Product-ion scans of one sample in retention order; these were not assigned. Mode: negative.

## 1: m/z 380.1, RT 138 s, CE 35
242.9 4
265.0 34
266.1 4
302.1 100
303.1 17
306.0 3
310.8 6
321.0 3
322.7 5
336.9 4
345.9 6

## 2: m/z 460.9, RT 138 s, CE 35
160.9 6
207.1 5
219.0 12
304.1 6
324.8 5
392.9 18
393.9 4
402.8 100
403.9 15
413.9 13
414.8 5
415.7 7

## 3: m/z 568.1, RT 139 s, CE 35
207.0 25
219.0 8
304.1 18
322.9 4
348.0 100
431.0 5
432.7 5
498.8 11
499.5 7
500.7 17
508.8 7
510.8 9
520.8 4
521.8 15

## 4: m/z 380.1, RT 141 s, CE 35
242.9 5
265.0 41
266.1 6
302.1 100
303.1 15
310.9 6
321.0 4
322.8 5
335.0 4
336.9 3
345.9 4

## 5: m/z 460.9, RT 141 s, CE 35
161.0 4
207.1 5
219.0 4
304.0 8
392.8 13
393.8 3
402.8 100
403.9 16
413.9 12
414.8 4
416.0 6

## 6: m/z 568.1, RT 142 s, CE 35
206.8 22
219.0 6
304.1 21
324.8 7
347.8 100
432.7 5
498.7 7
499.7 8
500.8 12
509.0 6
511.1 9
520.7 9
521.8 18
522.8 6

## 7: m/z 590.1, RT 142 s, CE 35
207.0 46
304.0 79
348.0 11
448.9 76
452.7 14
463.0 11
496.6 18
520.2 14
520.8 23
522.7 100
532.0 51
532.9 20
543.9 15
544.8 14

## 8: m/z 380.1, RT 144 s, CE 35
243.0 6
265.0 43
266.1 4
302.1 100
303.0 16
310.6 3
320.8 6
322.7 4
335.8 3
346.0 5

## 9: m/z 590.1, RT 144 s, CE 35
207.0 47
304.1 57
448.9 84
449.7 12
463.0 11
520.6 23
521.7 16
522.8 100
532.0 57
532.9 22
541.9 14
544.0 21
544.9 13
545.5 10

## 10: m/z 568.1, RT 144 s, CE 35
207.0 17
218.8 9
304.1 21
322.9 6
324.8 9
347.8 100
432.4 6
498.6 13
499.4 4
500.5 9
508.9 8
510.9 11
520.4 8
521.8 20

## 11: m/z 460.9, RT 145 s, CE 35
160.9 4
207.1 7
218.9 12
304.1 6
392.3 6
393.0 12
402.8 100
404.0 15
413.9 12
415.8 10
416.9 3

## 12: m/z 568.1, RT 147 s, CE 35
207.1 20
304.1 8
324.7 8
347.8 100
348.9 8
432.5 7
498.5 16
499.7 7
500.7 13
508.9 9
509.9 5
520.5 11
521.9 15
522.8 5

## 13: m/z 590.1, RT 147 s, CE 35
207.0 53
208.1 10
304.2 86
448.9 100
450.0 17
462.8 9
496.9 10
520.8 16
522.3 40
523.0 82
531.8 56
532.9 10
543.5 19
544.8 21

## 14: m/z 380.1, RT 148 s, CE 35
242.8 4
265.0 51
266.1 5
302.1 100
303.1 21
306.1 4
310.8 3
321.0 5
322.9 9
335.9 7
337.0 4

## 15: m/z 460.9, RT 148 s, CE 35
207.0 6
218.8 9
392.9 11
402.8 100
403.9 21
413.7 13
414.8 5
415.7 6

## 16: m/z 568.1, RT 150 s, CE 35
207.0 20
304.1 21
322.8 5
347.8 100
498.8 9
500.0 8
500.8 9
508.9 13
509.7 7
510.9 9
520.7 6
522.1 15
522.9 10
550.9 6

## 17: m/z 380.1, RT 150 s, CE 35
242.8 5
265.1 40
266.2 5
302.0 100
303.1 19
310.8 6
320.8 5
322.8 5
336.9 4

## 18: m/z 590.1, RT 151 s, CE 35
207.1 70
208.0 11
304.1 55
448.8 78
452.7 12
462.9 11
520.9 12
522.0 19
522.9 100
532.0 74
533.0 16
543.1 26
544.7 13
571.0 17

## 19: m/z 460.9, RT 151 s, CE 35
160.9 4
207.1 5
218.9 12
304.0 8
392.0 4
392.9 15
393.8 3
402.8 100
403.9 14
413.9 10
414.9 5
415.8 6

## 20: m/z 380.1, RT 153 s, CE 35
242.9 5
265.0 30
266.1 5
302.0 100
303.1 14
310.7 8
320.9 4
323.0 5
334.8 4
335.8 4

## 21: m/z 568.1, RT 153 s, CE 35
207.0 16
304.1 10
347.8 100
348.9 9
432.6 9
499.3 8
500.5 12
510.6 6
521.3 5
521.9 10
522.8 5
524.2 4

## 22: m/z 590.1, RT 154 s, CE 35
207.0 39
304.1 64
305.0 11
448.8 71
449.9 34
462.9 18
520.5 32
521.8 27
522.8 100
531.9 44
532.9 17
542.8 18
543.8 22
544.5 16

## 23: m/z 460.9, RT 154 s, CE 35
160.9 4
207.1 4
219.0 12
304.1 6
392.7 16
402.8 100
403.8 23
413.8 7
414.9 5
415.8 11

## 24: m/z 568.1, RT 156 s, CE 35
207.1 21
304.2 23
322.8 7
347.9 100
432.7 12
498.5 8
499.7 10
500.7 21
508.9 10
510.9 14
520.8 12
521.7 13
522.7 11
548.6 5

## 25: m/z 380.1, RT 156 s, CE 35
242.9 4
265.0 39
302.1 100
303.2 19
310.9 7
321.0 4
322.9 3
346.0 4

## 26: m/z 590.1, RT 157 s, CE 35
207.0 35
304.0 54
305.1 16
448.9 81
449.9 9
462.9 9
464.9 9
520.7 22
522.7 100
532.0 60
533.1 16
542.8 8
543.9 12
544.8 12

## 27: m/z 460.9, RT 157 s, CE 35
161.0 5
207.1 9
218.9 8
304.2 7
319.0 4
392.8 18
402.8 100
403.8 19
413.7 9
414.9 4
415.9 5

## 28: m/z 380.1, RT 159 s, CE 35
242.8 8
265.0 43
266.0 5
302.0 100
303.1 18
310.7 7
321.0 4
323.0 6
345.9 4

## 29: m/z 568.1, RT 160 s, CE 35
207.0 16
218.8 5
304.1 20
347.8 100
432.6 5
498.8 11
499.7 12
500.7 11
508.8 5
510.8 4
520.7 8
521.7 14
522.5 6
550.6 4

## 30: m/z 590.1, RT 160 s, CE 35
206.9 29
304.1 60
305.2 13
448.8 75
449.8 12
462.8 27
519.9 11
520.8 19
522.0 17
522.8 100
532.0 45
533.0 18
543.4 12
544.2 10

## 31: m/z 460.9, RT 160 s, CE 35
161.0 4
207.1 4
218.9 8
304.1 4
392.8 13
393.9 5
402.8 100
403.9 10
413.8 11
414.9 6
415.9 8

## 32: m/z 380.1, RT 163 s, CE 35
242.9 4
265.0 44
266.0 5
302.0 100
303.1 18
310.7 4
321.0 5
322.7 3
334.9 4
346.0 5

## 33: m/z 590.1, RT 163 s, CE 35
207.0 33
208.0 8
304.1 42
448.9 64
449.9 26
520.6 13
522.1 24
522.9 100
531.9 42
533.0 12
542.7 12
543.6 9
544.6 14
570.3 7

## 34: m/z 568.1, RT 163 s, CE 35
207.0 18
219.0 4
304.0 9
322.9 4
347.9 100
432.0 6
498.8 11
500.6 8
508.7 5
509.8 4
510.8 7
521.8 6

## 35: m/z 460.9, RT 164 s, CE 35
161.0 4
206.9 6
218.9 12
304.0 7
372.0 4
392.9 17
393.8 4
402.8 100
403.9 16
413.8 13
416.0 10

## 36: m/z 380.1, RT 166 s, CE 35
242.9 4
265.0 37
266.1 6
302.0 100
303.0 14
306.1 3
310.8 3
320.9 5
323.1 3

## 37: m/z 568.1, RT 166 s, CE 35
207.0 28
304.1 11
324.9 8
347.8 100
348.9 5
432.0 4
432.8 4
498.7 12
499.8 7
500.7 14
510.9 10
520.9 7
521.8 10
522.8 14

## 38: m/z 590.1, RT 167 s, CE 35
207.0 39
304.0 42
448.8 62
449.9 12
452.7 12
496.6 9
520.7 13
521.5 9
522.8 100
531.8 34
532.9 14
542.8 11
543.8 15
544.7 15

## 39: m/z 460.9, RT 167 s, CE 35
207.1 5
218.9 13
304.2 5
319.0 4
392.9 15
393.9 5
402.8 100
403.9 13
413.9 13
414.9 4
415.8 11

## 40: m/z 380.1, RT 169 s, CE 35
242.8 4
265.1 39
266.0 7
302.0 100
303.1 15
310.8 3
320.8 5
346.0 4

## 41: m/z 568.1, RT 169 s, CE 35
207.1 17
304.1 16
323.0 5
324.8 6
347.7 100
432.6 6
498.7 7
499.7 10
500.8 9
509.0 6
511.0 9
520.8 10
521.8 10
522.7 4

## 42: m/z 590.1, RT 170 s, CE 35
207.1 71
304.2 100
305.2 8
370.2 9
448.8 75
452.8 9
496.8 15
521.0 14
521.9 24
522.8 91
531.9 59
532.9 22
542.7 20
543.8 36

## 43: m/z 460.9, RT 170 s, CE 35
160.9 3
206.9 6
218.9 10
304.2 6
318.9 6
324.9 3
391.8 3
392.8 11
393.9 5
402.9 100
404.0 19
413.9 14
414.8 6
415.9 11

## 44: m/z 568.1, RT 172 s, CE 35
207.0 28
304.0 16
322.9 5
347.8 100
348.7 4
432.2 6
498.6 8
499.8 11
500.8 17
510.8 16
520.9 6
522.1 11
522.8 7
548.6 6

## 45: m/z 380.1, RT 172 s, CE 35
242.7 5
265.0 35
266.0 4
302.1 100
303.1 16
310.7 5
320.9 4
322.8 6
334.5 3
346.0 5

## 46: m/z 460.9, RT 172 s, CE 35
207.0 8
218.9 12
304.0 6
392.9 15
402.8 100
404.0 11
413.9 13
414.9 5
415.8 8

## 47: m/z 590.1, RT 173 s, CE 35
206.9 42
304.1 77
348.7 19
448.9 89
450.0 15
462.9 16
520.2 14
520.9 38
522.2 31
523.0 100
531.8 65
532.8 16
542.8 34
544.9 18

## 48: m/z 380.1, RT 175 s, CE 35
242.8 6
265.0 34
266.2 5
302.0 100
303.1 19
310.8 5

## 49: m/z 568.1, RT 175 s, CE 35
207.0 21
304.1 13
325.0 5
347.9 100
430.7 5
432.7 7
482.8 5
498.8 9
499.7 6
500.8 15
508.9 9
510.9 6
520.6 4
522.1 7

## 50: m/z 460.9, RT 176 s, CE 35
161.0 4
207.1 5
218.9 6
304.1 5
305.2 3
392.8 18
402.8 100
403.9 22
413.9 16
415.1 5
415.9 6

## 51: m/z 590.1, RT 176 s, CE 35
206.9 52
304.0 65
448.9 93
449.9 17
463.0 12
487.2 10
520.4 13
522.9 100
530.9 10
532.0 73
542.2 14
543.0 20
544.0 16
544.9 11

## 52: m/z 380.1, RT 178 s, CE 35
242.8 5
265.1 42
266.2 6
302.1 100
303.2 15
310.7 5
320.9 5
322.8 7
334.8 4
336.9 3
346.0 3

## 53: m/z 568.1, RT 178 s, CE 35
207.0 19
218.8 7
304.0 30
325.0 8
347.8 100
348.9 8
430.7 5
498.7 14
499.8 13
500.7 11
508.9 6
520.6 11
521.7 10
522.7 10

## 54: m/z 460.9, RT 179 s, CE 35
161.0 4
206.9 9
219.0 10
304.0 8
392.8 12
393.9 6
402.8 100
403.9 14
413.7 16
414.9 6
415.8 9

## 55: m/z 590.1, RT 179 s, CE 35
207.0 69
304.0 60
305.2 11
448.9 88
462.8 11
496.6 11
520.4 32
522.1 22
522.9 100
527.9 8
531.9 82
532.9 14
542.8 23
544.1 14

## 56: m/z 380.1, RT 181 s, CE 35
265.1 45
266.1 7
302.1 100
303.2 15
306.1 3
310.8 6
321.2 5
322.9 5
334.8 3
335.9 3
346.0 4

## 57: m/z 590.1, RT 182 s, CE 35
207.1 42
304.1 48
304.9 13
448.9 59
449.9 12
452.8 15
520.6 23
521.5 14
522.8 100
531.9 47
533.0 21
542.6 14
543.8 15
544.7 11

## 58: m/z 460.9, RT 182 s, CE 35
161.0 7
207.0 5
208.1 3
218.9 9
304.1 5
319.0 5
392.9 13
402.8 100
403.8 18
413.9 14
414.9 5
415.8 10

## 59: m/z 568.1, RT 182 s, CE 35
207.1 29
219.0 3
304.2 17
322.8 6
325.0 8
347.9 100
349.1 3
498.8 10
499.8 7
500.9 7
510.1 4
520.8 18
521.9 8
523.0 4

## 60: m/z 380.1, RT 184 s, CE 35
242.8 6
265.0 38
266.0 7
302.1 100
303.2 15
310.8 6
320.7 5
323.0 5
334.9 4
335.8 5
346.0 3

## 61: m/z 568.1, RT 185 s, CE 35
207.0 21
304.1 16
322.8 6
347.9 100
349.0 9
432.6 14
498.9 12
500.0 10
500.7 22
508.8 7
510.8 9
521.0 7
522.0 17
522.8 10

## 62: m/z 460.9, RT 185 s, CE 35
161.0 5
207.1 4
218.9 9
304.1 4
325.0 3
392.9 16
402.8 100
403.9 18
413.8 12
414.9 7
416.0 4
442.8 4

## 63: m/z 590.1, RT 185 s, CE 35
207.1 37
304.1 50
305.1 12
448.8 88
449.8 18
522.1 38
522.8 100
531.9 41
532.9 15
542.0 16
542.8 19
543.7 11
544.6 9
545.9 10

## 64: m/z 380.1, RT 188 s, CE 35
242.8 4
265.0 40
266.0 7
302.1 100
303.1 12
310.8 5
320.7 3
323.0 5
335.0 4

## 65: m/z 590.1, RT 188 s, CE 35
207.1 72
304.2 71
448.9 81
449.8 13
452.6 20
462.8 24
520.4 21
522.1 33
522.9 100
531.9 67
532.8 41
543.0 23
543.9 12
544.7 14

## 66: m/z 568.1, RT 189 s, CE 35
207.1 16
303.9 12
322.8 4
324.8 5
347.8 100
348.9 4
432.9 4
498.7 8
500.7 12
508.6 5
510.9 5
520.6 6
521.7 10
522.8 6

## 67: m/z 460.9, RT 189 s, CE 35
160.9 5
207.0 3
218.8 12
304.1 6
392.8 16
402.8 100
403.8 12
413.7 11
415.9 7

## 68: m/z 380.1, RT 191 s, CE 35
242.8 7
265.0 43
266.2 5
302.0 100
303.2 18
310.8 5
320.9 7
323.0 4
335.0 4
345.8 5

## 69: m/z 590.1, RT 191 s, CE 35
207.0 67
304.1 67
305.0 12
449.0 100
450.0 21
496.6 11
520.4 25
522.0 18
522.9 83
532.0 69
541.9 11
543.1 10
544.6 16
545.7 11

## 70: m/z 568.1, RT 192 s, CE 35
207.0 25
218.9 8
303.9 22
324.9 10
347.8 100
348.8 13
432.5 11
500.1 10
500.7 12
509.0 11
511.0 14
520.7 9
521.7 19
522.9 12

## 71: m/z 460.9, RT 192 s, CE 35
161.0 3
207.1 5
219.0 9
304.1 4
319.0 3
392.1 4
392.9 9
394.1 3
402.8 100
403.8 11
413.9 9
415.8 5

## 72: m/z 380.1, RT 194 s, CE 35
242.9 4
265.0 36
266.0 5
302.1 100
303.1 16
306.0 3
310.8 5
320.9 4
323.0 5

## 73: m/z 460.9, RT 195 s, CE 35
161.0 3
206.9 5
219.0 9
304.2 6
324.9 3
392.9 16
402.8 100
403.8 20
413.7 11
414.8 5
415.8 8

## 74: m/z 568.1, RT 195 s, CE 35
207.1 17
218.9 3
304.1 11
325.0 5
347.8 100
432.8 5
498.6 8
499.9 7
500.9 8
508.7 8
511.0 3
521.6 18
523.1 3
524.9 4

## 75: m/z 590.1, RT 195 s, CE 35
207.0 67
304.0 66
305.0 20
449.0 92
449.9 21
452.8 17
462.9 30
520.9 23
522.2 34
522.8 100
531.8 61
542.9 16
543.7 49
544.6 15

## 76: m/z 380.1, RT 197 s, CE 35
242.8 5
265.0 39
265.9 5
302.1 100
303.2 16
310.8 7
320.9 5
322.9 6
346.0 3

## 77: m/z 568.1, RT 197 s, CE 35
206.8 18
304.2 18
322.9 5
347.9 100
349.0 5
432.8 4
498.8 13
499.7 10
500.8 11
508.8 5
510.8 8
520.8 9
521.8 7
522.9 8

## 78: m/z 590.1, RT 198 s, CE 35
207.0 39
304.0 63
448.8 77
449.8 10
452.9 10
496.8 10
520.7 21
521.6 25
522.9 100
531.9 44
533.0 20
542.1 11
543.5 18
544.7 17

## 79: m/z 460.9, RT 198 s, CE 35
207.2 4
218.9 10
304.1 4
319.1 4
392.8 14
402.8 100
403.9 14
413.9 14
415.7 6

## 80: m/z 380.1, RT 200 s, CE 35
242.9 6
265.1 37
266.2 7
302.0 100
303.1 23
310.8 6
320.9 4
323.0 5
334.9 3
345.9 3

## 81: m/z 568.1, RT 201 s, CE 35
207.1 28
218.9 5
304.2 13
324.9 5
347.9 100
348.9 6
432.7 6
498.8 8
499.9 6
500.6 15
508.7 9
520.5 7
521.9 12
522.8 5

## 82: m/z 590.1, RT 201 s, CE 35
206.9 49
304.2 83
449.0 79
450.1 13
520.1 10
520.8 21
522.1 42
522.9 100
531.8 87
532.8 21
542.7 31
544.2 13
544.8 18
570.6 17

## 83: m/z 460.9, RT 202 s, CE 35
161.0 4
207.0 4
219.0 8
304.1 5
318.9 4
372.1 3
392.9 13
402.8 100
403.7 14
413.7 10
414.8 7
415.8 6

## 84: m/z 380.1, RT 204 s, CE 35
242.8 5
265.1 35
266.0 5
302.0 100
303.1 20
310.9 6
320.8 5
322.8 5
346.0 3

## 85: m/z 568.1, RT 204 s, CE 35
207.0 14
304.1 15
322.8 4
347.9 100
349.1 5
432.7 6
498.7 12
499.7 6
500.7 13
508.8 7
510.7 8
520.9 5
521.8 6
522.8 5

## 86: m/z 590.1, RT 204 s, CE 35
207.1 42
304.1 78
305.2 11
348.9 11
449.0 68
496.8 16
520.0 13
520.7 22
521.9 29
522.8 100
531.8 63
542.8 26
543.6 15
544.6 20

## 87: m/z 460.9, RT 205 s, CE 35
160.8 4
207.1 5
218.9 12
304.0 5
392.9 13
402.8 100
403.8 16
413.8 9
414.8 9
415.8 11

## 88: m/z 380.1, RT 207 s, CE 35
242.8 5
265.0 41
266.1 5
302.0 100
303.2 16
310.9 6
320.8 7
322.8 4

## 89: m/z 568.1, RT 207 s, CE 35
207.1 17
304.1 20
347.9 100
348.8 5
432.7 8
498.7 13
499.8 8
500.7 11
508.7 12
510.8 7
520.8 8
522.0 11
522.7 4
548.5 4

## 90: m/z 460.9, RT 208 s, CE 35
207.0 6
219.0 13
304.1 7
319.0 4
392.2 4
393.0 12
393.8 4
402.8 100
403.9 17
413.9 16
414.9 7

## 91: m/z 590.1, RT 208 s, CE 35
207.0 56
208.0 14
304.0 75
448.9 85
450.0 15
462.9 16
520.1 12
522.8 100
532.0 62
533.0 29
542.9 17
543.8 16
544.8 14
545.9 11
